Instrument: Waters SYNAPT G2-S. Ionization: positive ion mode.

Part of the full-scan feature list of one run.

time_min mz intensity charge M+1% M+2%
22.50 102.0915 4.8e2 - - -
22.50 319.2833 4.4e2 - - -
22.50 794.7178 4.3e2 - - -
22.50 479.2777 4.0e2 - - -
22.50 489.0577 3.9e2 - - -
22.50 838.7666 3.8e2 - - -
22.50 815.6485 3.8e2 - - -
22.50 612.3583 2.9e2 - - -
22.50 393.2090 2.8e2 - - -
22.50 694.1810 2.6e2 - - -
22.55 349.1815 5.7e2 - - -
22.55 797.7427 4.3e2 - - -
22.55 202.1801 2.1e2 - - -
22.63 664.4472 6.8e2 - - -
22.63 137.0964 3.2e2 - - -
22.69 430.2420 4.3e2 - - -
22.69 808.7339 4.1e2 - - -
22.69 234.0818 4.0e2 - - -
22.69 409.2718 4.0e2 - - -
22.69 292.1904 3.6e2 - - -
22.69 699.4024 2.9e2 - - -
22.69 369.4275 2.7e2 - - -
22.69 490.0559 2.4e2 - - -
22.69 496.4163 2.2e2 - - -
22.77 348.3252 1.1e3 - - -
22.77 820.7352 5.4e2 - - -
22.77 611.3549 4.2e2 - - -
22.77 277.1913 4.2e2 - - -
22.77 517.3511 3.8e2 - - -
22.77 252.1720 3.1e2 - - -
22.83 268.2992 6.0e2 - - -
22.83 810.7492 4.7e2 - - -
22.83 391.3405 3.3e2 - - -
22.83 540.4444 3.2e2 - - -
22.83 298.3463 3.2e2 - - -
22.83 319.1152 2.9e2 - - -
22.83 690.1994 2.7e2 - - -
22.83 123.0559 2.5e2 - - -
22.83 534.3474 2.4e2 - - -
22.89 727.2316 8.6e2 - - -
